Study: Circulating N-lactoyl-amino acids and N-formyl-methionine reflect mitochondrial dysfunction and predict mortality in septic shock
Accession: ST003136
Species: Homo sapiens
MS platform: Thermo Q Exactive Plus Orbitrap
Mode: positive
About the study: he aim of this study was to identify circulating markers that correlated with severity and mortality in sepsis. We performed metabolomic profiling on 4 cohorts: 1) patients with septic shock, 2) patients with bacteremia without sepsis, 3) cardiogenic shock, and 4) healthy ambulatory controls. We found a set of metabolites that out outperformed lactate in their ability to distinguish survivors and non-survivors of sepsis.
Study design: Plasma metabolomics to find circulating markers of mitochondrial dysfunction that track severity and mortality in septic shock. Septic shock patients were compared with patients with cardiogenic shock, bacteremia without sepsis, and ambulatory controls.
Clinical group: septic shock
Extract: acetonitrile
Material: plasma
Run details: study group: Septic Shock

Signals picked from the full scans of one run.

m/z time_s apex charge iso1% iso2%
558.295 139 1.7e5 1 28 -
259.177 139 1.4e5 - - -
508.340 139 1.3e5 1 26 -
578.391 139 1.3e5 1 29 -
124.076 139 1.0e5 - - -
219.138 139 6.1e4 - - -
153.076 139 6.1e4 - - -
328.248 140 1.0e6 1 23 3
241.093 140 9.7e5 1 10 -
481.312 140 3.3e5 - - -
104.107 140 1.8e5 - - -
224.067 140 1.5e5 - - -
488.983 140 1.4e5 - - -
279.123 140 9.7e4 - - -
449.215 140 8.8e4 - - -
416.352 140 7.9e4 - - -
213.149 140 5.3e4 - - -
183.113 141 9.8e5 1 10 -
526.293 141 8.8e5 1 30 -
116.071 141 7.0e5 - - -
196.060 141 6.1e5 - - -
121.028 141 4.4e5 1 10 -
554.393 141 3.2e5 - - -
496.378 141 2.4e5 1 26 -
218.150 141 1.8e5 - - -
108.044 141 1.6e5 - - -
107.049 141 1.5e5 - - -
409.212 141 8.7e4 - - -
339.134 141 7.6e4 - - -
103.039 141 7.5e4 - - -
251.129 141 7.0e4 - - -
153.091 141 6.8e4 - - -
547.036 141 5.2e4 - - -
175.048 142 1.0e6 1 9 -
160.097 142 9.6e5 1 7 -
371.171 142 5.7e5 - - -
534.295 142 3.5e5 1 35 -
495.327 142 3.0e5 - - -
119.086 142 2.9e5 - - -
548.275 142 1.0e5 1 52 -
176.071 142 8.6e4 - - -
94.065 142 7.3e4 - - -
191.022 142 6.6e4 - - -
540.365 142 6.2e4 - - -
223.105 142 5.7e4 - - -
305.150 142 5.6e4 - - -
482.324 143 8.5e5 - - -
386.290 143 7.5e5 1 21 -
151.062 143 5.8e5 - - -
482.360 143 4.5e5 1 31 -
162.055 143 2.0e5 - - -
238.107 143 1.6e5 - - -
543.379 143 1.4e5 - - -
84.044 143 1.4e5 - - -
504.307 143 1.2e5 1 29 -
469.312 143 1.1e5 - - -
460.342 143 1.0e5 1 39 -
276.199 143 7.3e4 - - -
263.075 143 7.2e4 - - -
414.054 143 7.0e4 - - -
147.077 143 6.0e4 - - -
235.174 143 5.3e4 - - -
480.309 145 1.3e6 - - -
386.181 145 7.4e5 1 20 7
416.316 145 5.6e5 1 28 -
454.293 145 5.0e5 1 24 -
338.232 145 4.7e5 1 25 -
353.159 145 4.1e5 1 21 -
111.044 145 2.8e5 - - -
194.081 145 2.7e5 - - -
595.349 145 2.6e5 1 33 -
274.184 145 2.5e5 1 18 -
149.096 145 2.2e5 - - -
597.287 145 2.1e5 - - -
335.149 145 1.9e5 1 22 -
524.275 145 1.6e5 1 43 -
412.306 145 1.6e5 - - -
134.081 145 1.5e5 - - -
104.992 145 1.3e5 - - -
416.337 145 1.2e5 - - -
414.321 145 1.1e5 - - -
259.111 145 1.1e5 - - -
385.278 145 9.8e4 - - -
491.152 145 9.0e4 - - -
516.306 145 8.6e4 - - -
106.086 145 7.7e4 - - -
168.113 145 7.3e4 - - -
414.212 145 6.7e4 - - -
197.064 145 6.6e4 - - -
199.094 145 6.1e4 - - -
617.331 145 5.5e4 - - -
253.143 145 5.4e4 - - -
410.290 145 5.2e4 - - -
195.138 146 5.6e5 1 13 -
416.228 146 4.0e5 1 23 -
251.077 146 3.3e5 - - -
250.126 146 2.6e5 - - -
137.046 146 2.6e5 - - -
129.066 146 2.3e5 - - -
500.275 146 2.0e5 1 26 -
135.080 146 1.7e5 - - -
293.186 146 1.6e5 - - -
277.118 146 1.1e5 - - -
360.101 146 1.1e5 - - -
240.024 146 9.0e4 - - -
148.097 146 8.9e4 - - -
763.315 146 8.2e4 1 42 -
112.051 146 7.9e4 - - -
429.223 146 6.5e4 - - -
133.065 146 5.2e4 - - -
409.126 147 1.2e6 1 21 6
273.059 147 1.6e5 - - -
109.032 147 1.5e5 - - -
142.086 147 1.5e5 - - -
310.111 147 1.3e5 - - -
175.112 147 1.3e5 - - -
493.168 147 1.0e5 - - -
314.218 147 9.8e4 - - -
128.071 147 8.1e4 - - -
262.111 147 6.3e4 - - -
388.170 147 6.3e4 - - -
319.190 147 5.6e4 - - -
174.185 147 5.4e4 - - -
488.213 147 5.3e4 - - -
228.069 148 4.7e5 1 13 -
384.274 148 4.2e5 - - -
145.097 148 2.6e5 - - -
314.141 148 1.7e5 - - -
495.222 148 1.1e5 - - -
476.276 148 1.1e5 - - -
407.110 148 9.5e4 - - -
314.214 148 8.9e4 - - -
129.102 148 7.8e4 - - -
388.306 149 1.7e5 1 24 -
284.139 149 1.5e5 - - -
289.033 149 6.8e4 - - -
96.044 151 1.9e5 - - -
527.239 151 6.5e4 - - -
167.079 152 2.7e5 - - -
208.097 152 6.3e4 - - -
102.066 156 6.3e5 1 5 -
111.020 156 8.7e4 - - -
172.040 157 8.9e5 1 6 5
305.157 157 4.0e5 1 13 -
382.259 157 1.3e5 - - -
431.202 157 8.1e4 - - -
283.175 157 7.6e4 - - -
86.060 158 5.9e5 1 4 -
336.217 158 2.0e5 - - -
391.136 158 2.0e5 - - -
330.227 158 1.8e5 - - -
85.028 158 1.3e5 - - -
234.043 158 9.5e4 - - -
122.069 158 8.3e4 - - -
188.014 158 6.1e4 - - -
150.058 159 5.2e5 - - -
193.058 159 5.1e4 - - -
211.119 160 2.4e5 1 8 -
180.088 160 1.4e5 - - -
113.071 160 8.0e4 - - -
151.075 160 7.2e4 - - -
218.007 160 5.4e4 - - -
358.259 162 1.2e6 1 20 2
415.134 162 5.0e5 1 20 6
167.093 162 4.2e5 1 9 -
293.242 162 2.1e5 - - -
431.108 162 2.0e5 1 21 -
85.028 162 1.5e5 - - -
312.208 162 1.1e5 - - -
785.297 162 9.9e4 1 38 -
807.279 162 9.8e4 1 42 -
450.321 162 9.1e4 - - -
291.252 162 9.1e4 1 16 -
238.141 162 6.9e4 - - -
535.215 162 6.6e4 - - -
116.071 164 3.7e5 - - -
267.078 164 9.2e4 - - -
245.096 164 8.6e4 - - -
310.187 164 5.5e4 - - -
146.081 165 1.1e6 1 8 -
142.061 165 3.2e5 - - -
291.222 165 1.4e5 - - -
168.063 165 6.7e4 - - -
290.230 165 6.3e4 - - -
210.076 165 5.7e4 - - -
271.165 167 3.5e5 - - -
129.102 167 2.4e5 1 6 -
204.134 167 2.3e5 1 9 -
101.107 167 1.9e5 - - -
198.149 167 8.7e4 - - -
512.335 168 4.3e5 1 29 -
235.119 168 3.2e5 1 15 -
102.055 168 3.0e5 - - -
199.108 168 1.8e5 1 9 -
248.168 168 1.6e5 1 13 -
134.081 168 1.3e5 - - -
212.103 168 1.1e5 - - -
432.311 168 7.0e4 - - -
609.363 168 5.9e4 1 37 -
154.097 168 5.3e4 - - -
